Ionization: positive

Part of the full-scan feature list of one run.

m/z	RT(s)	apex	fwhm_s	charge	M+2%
422.026	38	4.5e3	5	-	-
404.019	38	3.7e3	3	-	-
218.980	38	3.0e3	14	-	-
316.050	38	2.4e3	3	-	-
128.951	38	1.4e4	174	-	-
229.155	38	8.8e3	2	-	-
384.089	38	3.5e3	4	1	-
317.983	38	2.7e3	2	-	-
282.119	40	1.2e4	3	1	-
236.070	40	8.8e3	3	-	-
405.208	40	8.4e3	3	1	-
428.286	40	6.6e3	3	1	-
150.077	40	4.5e3	3	-	-
278.020	40	3.2e3	2	-	-
296.027	40	4.0e3	4	-	-
202.518	40	2.5e3	4	-	-
269.529	40	2.5e3	2	-	-
136.014	41	1.5e4	2	-	-
227.035	41	6.2e3	3	-	-
250.025	41	5.1e3	3	-	-
158.154	41	5.0e3	3	-	-
296.033	41	4.6e3	3	-	-
257.063	41	4.4e3	3	-	-
320.945	41	3.3e3	5	-	-
84.044	41	2.8e3	3	-	-
273.041	41	9.1e3	4	-	-
232.013	41	5.7e3	5	-	-
316.104	41	4.7e3	3	-	-
167.996	41	3.4e3	4	-	-
374.100	41	3.1e3	3	-	-
390.070	41	2.9e3	3	-	-
125.516	41	2.8e3	4	-	-
288.962	41	2.8e3	3	-	-
273.038	41	8.7e3	3	-	-
241.156	41	7.9e3	5	-	-
209.021	41	2.4e3	2	-	-
334.114	42	5.0e3	4	-	-
112.979	42	3.7e3	11	-	-
182.985	43	2.6e3	14	-	-
255.000	43	4.1e3	9	-	-
130.967	44	9.2e3	85	-	-
325.921	44	2.7e3	12	1	-
147.989	44	2.5e3	13	-	-
258.943	44	2.5e3	3	-	-
141.958	45	1.7e4	78	-	-
185.563	45	2.8e3	3	-	-
257.979	45	7.9e3	4	-	-
220.023	45	7.0e3	14	-	-
357.080	45	2.7e3	9	-	-
154.990	45	7.3e3	150	-	-
255.942	45	6.3e3	3	-	-
112.007	45	2.5e3	21	-	-
255.003	46	3.9e3	4	-	-
130.017	46	3.4e3	13	-	-
203.034	47	1.3e4	12	-	-
173.001	47	3.5e3	16	-	-
206.048	47	8.2e3	5	-	-
258.133	47	3.8e3	4	-	-
118.123	48	5.9e3	19	-	-
258.130	48	3.9e3	5	1	-
257.979	48	6.8e3	4	-	-
310.001	48	2.4e3	10	-	-
279.096	49	5.0e3	3	-	-
430.991	49	2.5e3	5	-	-
181.025	49	7.3e3	4	-	-
203.223	49	3.5e3	6	-	-
402.011	49	2.8e3	10	-	-
386.046	49	2.7e3	9	1	-
222.516	49	2.7e3	7	-	-
239.966	49	2.4e3	3	-	-
323.546	49	2.4e3	5	2	-
203.008	50	1.1e4	1	-	-
364.066	50	6.5e3	9	-	-
412.980	50	6.4e3	6	1	-
180.540	50	4.7e3	6	-	-
213.510	50	3.3e3	6	-	-
345.002	50	2.5e3	5	-	-
171.534	50	1.7e4	6	-	-
268.060	50	1.2e4	5	1	-
346.019	50	8.6e3	6	-	-
405.058	50	7.0e3	4	-	-
380.995	50	5.9e3	6	-	-
210.020	50	5.7e3	6	-	-
388.066	50	5.5e3	6	-	-
192.007	50	5.0e3	6	-	-
397.004	50	3.9e3	6	1	73
313.051	50	1.5e4	6	1	16
347.038	50	8.0e3	7	-	-
264.051	50	7.7e3	4	2	-
251.084	50	5.8e3	5	-	-
196.987	50	4.8e3	6	-	-
573.098	50	4.5e3	4	1	-
527.093	50	2.4e3	3	-	-
162.530	51	1.0e4	6	-	-
301.075	51	3.1e3	8	-	-
464.096	51	8.3e3	3	1	-
281.044	51	2.7e3	4	2	-
95.049	52	1.7e4	5	1	-
91.054	52	1.4e4	4	1	-
283.024	52	9.0e3	5	-	-
204.062	52	6.4e3	4	-	-
317.999	52	5.2e3	5	1	-
121.064	52	4.3e3	4	-	-
367.999	52	2.7e3	4	-	-
401.100	52	5.0e3	3	-	-
220.026	52	8.0e3	4	-	-
257.975	52	5.3e3	3	-	-
349.987	52	4.3e3	4	-	-
230.187	53	2.9e3	6	-	-
324.076	54	2.7e3	3	-	-
331.000	54	4.4e3	3	-	-
322.076	54	4.1e3	5	-	-
344.061	54	4.0e3	4	-	-
202.038	55	6.7e3	3	-	-
331.999	55	3.3e3	5	-	-
272.960	55	8.9e3	4	-	-
173.029	55	7.4e3	3	-	-
240.972	55	4.2e3	4	-	-
360.026	55	2.9e3	6	-	-
233.046	55	2.5e3	2	-	-
132.102	55	1.3e4	3	-	-
275.094	55	3.1e3	4	-	-
258.979	55	2.5e3	7	-	-
216.053	56	1.5e4	3	-	-
86.096	56	1.1e4	3	1	-
255.003	57	3.7e3	8	-	-
236.073	57	1.4e4	18	-	-
202.179	58	2.5e3	3	-	-
338.948	58	2.4e3	6	-	-
257.979	58	8.6e3	6	-	-
267.056	58	7.0e3	3	-	-
236.992	58	3.0e3	5	-	-
231.910	58	2.8e3	3	-	-
258.133	58	2.7e3	4	-	-
231.907	58	2.8e3	6	-	-
239.969	58	2.8e3	4	-	-
259.987	58	2.6e3	5	-	-
130.031	59	4.8e3	3	-	-
148.043	59	2.7e3	2	-	-
112.020	59	2.6e3	2	-	-
318.018	60	4.1e3	5	-	-
275.090	60	9.2e3	2	-	-
301.143	60	7.4e3	3	-	-
174.149	60	5.8e3	7	-	-
292.083	60	4.6e3	3	1	-
286.030	60	2.4e3	4	-	-
347.149	60	9.6e3	3	-	-
300.004	60	7.6e3	4	-	-
319.153	60	6.9e3	3	1	-
432.239	60	5.7e3	3	-	-
359.042	60	5.4e3	4	-	-
229.087	60	4.5e3	4	-	-
327.052	60	4.1e3	4	1	-
360.182	60	3.9e3	3	-	-
232.026	60	3.3e3	2	-	-
364.139	60	2.8e3	3	-	-
403.103	60	2.7e3	3	-	-
247.096	60	2.4e3	5	-	-
234.065	61	7.2e3	4	-	-
200.076	61	5.1e3	4	-	-
470.185	61	5.0e3	2	1	-
399.110	61	4.3e3	3	-	-
286.026	61	2.6e3	4	-	-
265.113	61	2.5e3	3	-	-
251.055	61	2.4e3	4	-	-
198.942	61	1.6e4	1	-	-
194.154	61	1.1e4	6	-	-
77.038	61	1.0e4	1	-	-
88.023	61	9.8e3	1	-	-
350.836	61	9.1e3	2	-	-
280.098	61	9.0e3	3	-	-
91.055	61	7.0e3	2	-	-
368.847	61	6.3e3	1	-	-
216.952	61	4.6e3	2	-	-
101.950	61	3.3e3	29	-	-
132.903	61	2.7e3	80	-	-
385.128	62	1.0e4	7	-	-
170.065	62	3.5e3	7	2	-
279.092	63	6.2e3	41	1	-
267.059	63	4.1e3	3	-	-
307.084	63	3.7e3	7	-	-
250.080	63	2.4e3	3	-	-
241.156	64	3.2e3	21	-	-
241.999	64	2.4e3	4	-	-
258.130	65	3.1e3	10	-	-
200.996	65	2.6e3	77	-	-
189.007	66	3.6e3	4	-	-
218.977	67	2.4e3	7	-	-
271.151	68	5.2e3	9	1	-
158.962	68	4.4e3	24	-	-
255.000	68	4.1e3	8	-	-
271.920	70	2.7e3	4	-	-
111.010	70	2.5e3	79	-	-
282.907	70	2.4e3	6	1	-
258.133	70	2.4e3	3	-	-
485.197	71	3.5e3	7	1	-
275.984	71	2.8e3	6	-	-
257.979	71	1.2e4	10	-	-
195.962	71	5.1e3	54	-	-
236.070	72	1.8e4	8	-	-
